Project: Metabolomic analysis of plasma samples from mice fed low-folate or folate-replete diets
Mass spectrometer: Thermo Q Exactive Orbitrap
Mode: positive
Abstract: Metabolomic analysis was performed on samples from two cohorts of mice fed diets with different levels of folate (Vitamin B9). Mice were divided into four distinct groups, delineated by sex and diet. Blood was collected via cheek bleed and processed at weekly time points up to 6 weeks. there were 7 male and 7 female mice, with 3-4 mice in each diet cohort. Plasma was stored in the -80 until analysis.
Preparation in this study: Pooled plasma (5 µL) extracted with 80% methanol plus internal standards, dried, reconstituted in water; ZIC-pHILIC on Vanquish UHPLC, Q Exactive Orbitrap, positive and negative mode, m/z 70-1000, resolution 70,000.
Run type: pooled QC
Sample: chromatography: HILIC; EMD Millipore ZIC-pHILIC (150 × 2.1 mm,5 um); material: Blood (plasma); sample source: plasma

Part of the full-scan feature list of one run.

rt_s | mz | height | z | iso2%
132 | 274.183 | 5.7e5 | - | -
132 | 160.133 | 5.3e5 | - | -
132 | 135.116 | 5.3e5 | - | -
132 | 242.175 | 5.2e5 | - | -
132 | 196.133 | 5.2e5 | - | -
132 | 116.071 | 5.1e5 | - | -
132 | 287.233 | 5.1e5 | - | -
132 | 245.138 | 4.6e5 | - | -
132 | 911.978 | 4.5e5 | - | -
132 | 158.081 | 4.3e5 | - | -
132 | 91.971 | 3.8e5 | - | -
132 | 327.227 | 3.7e5 | - | -
132 | 125.096 | 3.7e5 | - | -
132 | 101.023 | 2.8e5 | - | -
132 | 119.086 | 2.7e5 | - | -
134 | 412.209 | 7.6e5 | - | -
134 | 176.092 | 7.3e5 | - | -
134 | 286.201 | 6.2e5 | - | -
134 | 197.128 | 3.5e5 | - | -
134 | 92.046 | 3.1e5 | - | -
134 | 92.639 | 1.9e5 | - | -
135 | 223.052 | 6.1e5 | - | -
135 | 84.044 | 5.8e5 | - | -
135 | 358.207 | 3.5e5 | - | -
135 | 87.175 | 3.0e5 | - | -
135 | 163.133 | 2.2e5 | - | -
136 | 829.419 | 8.9e5 | - | -
136 | 621.313 | 2.4e5 | - | -
136 | 447.347 | 1.7e5 | - | -
137 | 835.074 | 8.8e5 | 3 | -
137 | 279.134 | 7.6e5 | - | -
137 | 208.097 | 7.5e5 | - | -
137 | 212.149 | 7.0e5 | - | -
137 | 205.042 | 6.5e5 | - | -
137 | 248.170 | 4.4e5 | - | -
137 | 184.061 | 3.0e5 | - | -
137 | 222.109 | 1.9e5 | - | -
137 | 295.238 | 1.8e5 | - | -
137 | 386.136 | 1.5e5 | - | -
137 | 905.592 | 1.5e5 | - | -
138 | 166.086 | 6.6e5 | - | -
138 | 151.031 | 4.7e5 | - | -
138 | 209.073 | 3.1e5 | - | -
138 | 842.736 | 2.9e5 | - | -
138 | 242.094 | 2.8e5 | - | -
138 | 91.971 | 2.4e5 | - | -
138 | 225.049 | 2.1e5 | - | -
138 | 843.069 | 2.1e5 | - | -
138 | 240.115 | 1.4e5 | - | -
138 | 87.044 | 1.4e5 | - | -
138 | 785.647 | 1.3e5 | - | -
139 | 179.044 | 2.6e5 | - | -
139 | 828.550 | 2.3e5 | - | -
139 | 207.039 | 2.3e5 | - | -
141 | 202.144 | 5.1e5 | - | -
141 | 281.222 | 3.5e5 | - | -
141 | 87.511 | 3.1e5 | - | -
141 | 231.124 | 3.0e5 | - | -
141 | 162.091 | 2.4e5 | - | -
141 | 121.101 | 2.0e5 | - | -
141 | 774.596 | 1.9e5 | - | -
141 | 146.060 | 1.6e5 | - | -
141 | 106.065 | 1.5e5 | - | -
141 | 125.107 | 1.3e5 | - | -
141 | 213.160 | 1.0e5 | - | -
141 | 219.174 | 9.6e4 | - | -
142 | 176.128 | 5.8e5 | - | -
142 | 85.076 | 5.4e5 | - | -
142 | 252.079 | 4.3e5 | - | -
142 | 194.085 | 3.8e5 | - | -
142 | 271.238 | 2.4e5 | - | -
142 | 166.123 | 1.9e5 | - | -
142 | 84.620 | 1.8e5 | - | -
142 | 457.173 | 1.5e5 | - | -
142 | 124.076 | 1.2e5 | - | -
142 | 900.799 | 9.8e4 | - | -
143 | 120.081 | 8.8e5 | - | -
143 | 177.047 | 7.6e5 | 1 | -
143 | 174.113 | 5.9e5 | - | -
143 | 621.063 | 2.7e5 | - | -
143 | 254.076 | 2.0e5 | - | -
143 | 796.582 | 1.5e5 | - | -
143 | 86.096 | 1.4e5 | - | -
143 | 117.070 | 1.4e5 | - | -
143 | 186.149 | 9.4e4 | - | -
144 | 369.351 | 6.7e5 | 1 | -
144 | 187.144 | 4.6e5 | - | -
144 | 128.107 | 4.2e5 | - | -
144 | 251.150 | 3.9e5 | - | -
144 | 90.177 | 1.4e5 | - | -
144 | 731.606 | 1.2e5 | - | -
144 | 801.618 | 1.2e5 | - | -
144 | 166.053 | 1.2e5 | - | -
144 | 210.112 | 1.1e5 | - | -
145 | 138.128 | 4.1e5 | - | -
145 | 87.175 | 2.1e5 | - | -
145 | 223.118 | 1.9e5 | - | -
145 | 181.122 | 1.8e5 | - | -
145 | 169.086 | 1.6e5 | - | -
145 | 165.102 | 1.5e5 | - | -
145 | 794.603 | 1.3e5 | - | -
145 | 126.055 | 1.1e5 | - | -
145 | 181.086 | 1.1e5 | - | -
146 | 260.186 | 9.4e5 | 1 | -
146 | 212.085 | 3.5e5 | - | -
146 | 124.043 | 1.9e5 | - | -
146 | 204.123 | 1.6e5 | - | -
146 | 212.082 | 1.4e5 | - | -
146 | 839.632 | 1.3e5 | - | -
146 | 233.150 | 1.3e5 | - | -
146 | 864.575 | 1.3e5 | - | -
146 | 168.102 | 1.0e5 | - | -
146 | 243.134 | 9.7e4 | - | -
148 | 91.054 | 3.9e5 | - | -
148 | 134.027 | 3.8e5 | - | -
148 | 212.176 | 1.4e5 | - | -
148 | 119.086 | 1.2e5 | - | -
148 | 190.086 | 1.1e5 | - | -
148 | 420.332 | 1.1e5 | - | -
149 | 181.026 | 9.4e5 | - | -
149 | 169.097 | 8.9e5 | - | -
149 | 267.207 | 1.9e5 | - | -
149 | 198.053 | 1.5e5 | - | -
149 | 353.207 | 1.2e5 | - | -
149 | 820.583 | 1.0e5 | - | -
149 | 161.096 | 1.0e5 | - | -
150 | 176.038 | 5.3e5 | - | -
150 | 146.118 | 3.2e5 | - | -
151 | 240.084 | 4.0e5 | - | -
151 | 434.334 | 1.4e5 | - | -
151 | 155.070 | 9.9e4 | - | -
151 | 122.060 | 9.7e4 | - | -
152 | 332.331 | 2.8e5 | - | -
152 | 212.103 | 2.3e5 | - | -
152 | 232.154 | 2.3e5 | - | -
152 | 144.102 | 1.7e5 | - | -
152 | 304.300 | 8.5e4 | - | -
152 | 837.546 | 8.5e4 | - | -
153 | 98.071 | 5.3e5 | - | -
153 | 205.090 | 2.4e5 | - | -
153 | 101.071 | 2.3e5 | - | -
153 | 176.071 | 1.9e5 | - | -
153 | 137.082 | 1.6e5 | - | -
153 | 136.076 | 1.2e5 | - | -
155 | 227.183 | 2.6e5 | - | -
155 | 152.071 | 1.9e5 | - | -
155 | 199.169 | 1.8e5 | - | -
156 | 255.065 | 3.8e5 | - | -
156 | 87.175 | 1.5e5 | - | -
156 | 836.544 | 1.4e5 | - | -
156 | 327.227 | 8.2e4 | - | -
157 | 76.039 | 6.0e5 | - | -
157 | 244.191 | 4.6e5 | - | -
157 | 499.349 | 1.4e5 | - | -
157 | 432.280 | 1.4e5 | - | -
157 | 149.060 | 1.2e5 | - | -
157 | 327.201 | 1.2e5 | - | -
157 | 253.100 | 1.1e5 | - | -
157 | 87.044 | 9.6e4 | - | -
158 | 344.228 | 3.4e5 | - | -
158 | 621.313 | 2.4e5 | - | -
158 | 388.254 | 2.1e5 | - | -
158 | 187.097 | 1.7e5 | - | -
158 | 116.016 | 1.4e5 | - | -
158 | 180.175 | 1.3e5 | - | -
158 | 183.113 | 1.3e5 | - | -
158 | 73.076 | 1.3e5 | - | -
158 | 785.648 | 1.2e5 | - | -
158 | 788.669 | 1.1e5 | - | -
158 | 366.210 | 1.1e5 | - | -
158 | 585.270 | 1.1e5 | - | -
159 | 100.076 | 6.5e5 | - | -
159 | 251.037 | 3.2e5 | - | -
159 | 271.166 | 1.2e5 | - | -
159 | 132.066 | 9.8e4 | - | -
159 | 234.149 | 8.6e4 | - | -
161 | 400.244 | 3.6e5 | - | -
161 | 139.075 | 1.5e5 | - | -
161 | 112.076 | 1.3e5 | - | -
161 | 211.108 | 1.2e5 | - | -
161 | 209.117 | 1.2e5 | - | -
162 | 173.128 | 2.6e5 | - | -
162 | 900.799 | 1.0e5 | - | -
162 | 181.086 | 8.1e4 | - | -
163 | 136.100 | 1.4e5 | - | -
163 | 403.116 | 1.2e5 | - | -
163 | 211.169 | 1.1e5 | - | -
164 | 258.070 | 1.2e5 | - | -
165 | 160.097 | 2.9e5 | - | -
165 | 256.074 | 2.8e5 | - | -
165 | 127.039 | 2.8e5 | - | -
165 | 154.123 | 2.7e5 | - | -
165 | 90.066 | 1.8e5 | - | -
165 | 249.185 | 1.3e5 | - | -
165 | 168.113 | 1.0e5 | - | -
165 | 240.060 | 9.7e4 | - | -
165 | 794.603 | 9.6e4 | - | -
165 | 92.008 | 9.4e4 | - | -
165 | 191.107 | 8.7e4 | - | -
165 | 92.045 | 8.4e4 | - | -
167 | 226.068 | 7.6e5 | - | -
167 | 132.102 | 6.4e5 | - | -
167 | 186.076 | 2.2e5 | - | -
167 | 131.070 | 2.0e5 | - | -
167 | 279.206 | 1.3e5 | - | -
167 | 219.142 | 1.1e5 | - | -
167 | 174.055 | 1.0e5 | - | -
167 | 194.077 | 1.0e5 | - | -
167 | 298.096 | 9.5e4 | - | -
167 | 304.211 | 9.1e4 | - | -
168 | 102.091 | 7.2e5 | - | -
168 | 202.188 | 7.1e5 | - | -
168 | 116.071 | 5.8e5 | - | -
168 | 195.084 | 5.5e5 | - | -
168 | 206.139 | 3.9e5 | - | -
168 | 202.214 | 1.2e5 | - | -
168 | 836.410 | 1.2e5 | - | -
168 | 236.073 | 1.1e5 | - | -
168 | 420.331 | 8.4e4 | - | -
168 | 81.045 | 8.2e4 | - | -
169 | 162.076 | 8.4e5 | - | -
169 | 202.255 | 4.1e5 | - | -
169 | 185.137 | 2.5e5 | - | -
169 | 246.187 | 1.9e5 | - | -
169 | 139.087 | 1.6e5 | - | -
169 | 371.315 | 1.2e5 | - | -
169 | 221.036 | 9.5e4 | - | -
169 | 90.177 | 8.7e4 | - | -
170 | 245.095 | 5.6e5 | - | -
170 | 115.075 | 1.5e5 | - | -
170 | 88.039 | 1.4e5 | - | -
170 | 445.165 | 1.3e5 | - | -
170 | 127.087 | 1.2e5 | - | -
170 | 848.767 | 1.0e5 | - | -
171 | 203.178 | 4.9e5 | - | -
171 | 257.149 | 3.6e5 | - | -
171 | 181.097 | 3.1e5 | - | -
171 | 238.063 | 2.9e5 | - | -
171 | 208.155 | 2.5e5 | - | -
171 | 304.165 | 1.2e5 | - | -
171 | 224.127 | 1.2e5 | - | -
171 | 864.576 | 1.1e5 | - | -
171 | 226.107 | 1.0e5 | - | -
171 | 199.097 | 1.0e5 | - | -
171 | 144.985 | 8.3e4 | - | -
172 | 158.045 | 9.8e5 | - | -
172 | 329.005 | 2.8e5 | - | -
172 | 84.508 | 2.1e5 | - | -
172 | 89.618 | 1.4e5 | - | -
172 | 165.102 | 1.1e5 | - | -
172 | 237.123 | 1.0e5 | - | -
172 | 212.078 | 9.6e4 | - | -
172 | 887.562 | 9.3e4 | - | -
172 | 214.107 | 8.1e4 | - | -
174 | 202.190 | 8.7e5 | - | -
174 | 202.172 | 8.2e5 | 1 | -
174 | 202.103 | 4.4e5 | - | -
174 | 85.065 | 3.4e5 | - | -
174 | 212.105 | 3.1e5 | - | -
174 | 123.117 | 1.8e5 | - | -
174 | 163.075 | 1.6e5 | - | -
174 | 201.087 | 1.5e5 | - | -
174 | 173.137 | 1.4e5 | - | -
174 | 391.960 | 1.3e5 | - | -
174 | 165.091 | 1.2e5 | - | -
174 | 87.175 | 1.1e5 | - | -
174 | 271.319 | 1.1e5 | - | -
174 | 152.082 | 1.0e5 | - | -
174 | 175.148 | 9.9e4 | - | -
174 | 251.000 | 9.1e4 | - | -
175 | 175.087 | 4.8e5 | - | -
175 | 206.175 | 3.2e5 | - | -
175 | 182.118 | 2.6e5 | - | -
175 | 178.107 | 2.5e5 | - | -
175 | 202.165 | 2.0e5 | - | -
176 | 217.107 | 5.9e5 | - | -
176 | 173.081 | 2.5e5 | - | -
176 | 258.170 | 1.7e5 | - | -
176 | 150.113 | 1.5e5 | - | -
176 | 170.154 | 1.3e5 | - | -
176 | 243.134 | 1.3e5 | - | -
176 | 213.160 | 1.1e5 | - | -
176 | 251.047 | 1.0e5 | - | -
176 | 237.149 | 9.6e4 | - | -
176 | 174.058 | 9.2e4 | - | -
176 | 232.118 | 9.1e4 | - | -
177 | 251.102 | 5.3e5 | - | -
177 | 204.187 | 4.9e5 | - | -
177 | 212.128 | 3.0e5 | - | -
177 | 101.071 | 1.9e5 | - | -
177 | 146.060 | 1.5e5 | - | -
177 | 181.061 | 1.5e5 | - | -
177 | 183.102 | 1.3e5 | - | -
177 | 92.008 | 1.2e5 | - | -
177 | 225.069 | 1.1e5 | - | -
177 | 81.070 | 1.0e5 | - | -
178 | 105.033 | 2.5e5 | - | -
178 | 128.082 | 1.5e5 | - | -
178 | 403.116 | 1.5e5 | - | -
178 | 208.108 | 9.2e4 | - | -
180 | 402.212 | 5.6e5 | - | -
180 | 127.050 | 5.3e5 | - | -
180 | 155.082 | 2.2e5 | - | -
180 | 621.313 | 1.8e5 | - | -
180 | 83.049 | 1.7e5 | - | -
180 | 173.117 | 1.4e5 | - | -
180 | 264.123 | 1.3e5 | - | -
180 | 164.082 | 1.0e5 | - | -
180 | 121.028 | 7.9e4 | - | -
181 | 124.052 | 5.0e5 | - | -
181 | 180.066 | 3.7e5 | - | -
181 | 436.160 | 2.2e5 | - | -
181 | 149.096 | 1.5e5 | - | -
181 | 621.564 | 1.4e5 | - | -
181 | 297.154 | 1.1e5 | - | -
181 | 842.401 | 1.1e5 | - | -
181 | 246.163 | 1.0e5 | - | -
181 | 89.618 | 9.5e4 | - | -
182 | 218.139 | 8.0e5 | - | -
182 | 235.119 | 5.7e5 | - | -
182 | 314.180 | 2.2e5 | - | -
182 | 259.165 | 1.2e5 | - | -
182 | 157.097 | 1.1e5 | - | -
182 | 87.175 | 8.8e4 | - | -
183 | 144.066 | 5.3e5 | - | -
183 | 177.066 | 4.0e5 | - | -
183 | 123.051 | 3.5e5 | - | -
183 | 123.020 | 1.7e5 | - | -
183 | 84.396 | 1.7e5 | - | -
183 | 233.113 | 1.5e5 | - | -
183 | 175.048 | 1.5e5 | - | -
183 | 159.113 | 1.5e5 | - | -
183 | 92.008 | 1.4e5 | - | -
183 | 91.971 | 1.4e5 | - | -
183 | 421.199 | 1.3e5 | - | -
183 | 137.071 | 9.1e4 | - | -
184 | 167.093 | 4.5e5 | - | -
184 | 192.069 | 3.7e5 | - | -
184 | 248.149 | 2.3e5 | - | -
184 | 80.049 | 2.1e5 | - | -
184 | 223.052 | 1.8e5 | - | -
184 | 202.108 | 1.6e5 | - | -
184 | 135.055 | 1.0e5 | - | -
184 | 422.097 | 9.8e4 | - | -
184 | 184.097 | 9.1e4 | - | -
186 | 86.060 | 5.6e5 | - | -
186 | 280.154 | 3.2e5 | - | -
186 | 171.102 | 2.0e5 | - | -
186 | 288.192 | 1.8e5 | - | -
187 | 95.060 | 1.0e6 | - | -
187 | 150.058 | 5.2e5 | - | -
187 | 157.170 | 3.0e5 | - | -
187 | 225.110 | 2.3e5 | - | -
187 | 200.084 | 1.6e5 | - | -
187 | 176.118 | 1.1e5 | - | -
188 | 835.744 | 5.9e5 | - | -
188 | 229.097 | 3.6e5 | 1 | -
188 | 212.087 | 3.5e5 | - | -
188 | 125.107 | 1.8e5 | - | -
188 | 229.119 | 1.6e5 | - | -
188 | 140.034 | 1.5e5 | - | -
188 | 842.736 | 1.3e5 | - | -
188 | 86.951 | 1.3e5 | - | -
188 | 277.118 | 1.2e5 | - | -
188 | 90.066 | 1.2e5 | - | -
188 | 107.070 | 1.2e5 | - | -
188 | 122.060 | 1.2e5 | - | -
188 | 166.123 | 1.2e5 | - | -
188 | 92.045 | 1.2e5 | - | -
188 | 97.040 | 1.2e5 | - | -
188 | 192.131 | 1.1e5 | - | -
188 | 203.139 | 1.0e5 | - | -
188 | 98.060 | 8.7e4 | - | -
188 | 203.128 | 8.2e4 | - | -
188 | 336.193 | 8.0e4 | - | -
189 | 192.087 | 3.4e5 | - | -
189 | 159.092 | 3.3e5 | - | -
189 | 220.108 | 2.1e5 | - | -
189 | 211.114 | 1.9e5 | - | -
189 | 836.410 | 1.7e5 | - | -
189 | 185.117 | 1.3e5 | - | -
189 | 87.510 | 1.2e5 | - | -
189 | 203.110 | 9.5e4 | - | -
190 | 201.102 | 5.9e5 | - | -
190 | 130.065 | 5.8e5 | - | -
190 | 118.065 | 5.1e5 | - | -
190 | 188.071 | 4.8e5 | - | -
190 | 205.097 | 2.3e5 | - | -
190 | 269.090 | 1.8e5 | - | -
190 | 83.085 | 1.1e5 | - | -
190 | 170.110 | 1.1e5 | - | -
190 | 280.162 | 1.1e5 | - | -
190 | 220.137 | 8.8e4 | - | -
190 | 165.102 | 7.8e4 | - | -
192 | 85.076 | 9.0e5 | - | -
192 | 98.071 | 5.0e5 | - | -
192 | 189.131 | 4.3e5 | - | -
192 | 103.087 | 2.7e5 | - | -
192 | 199.108 | 2.5e5 | - | -
192 | 141.010 | 1.3e5 | - | -
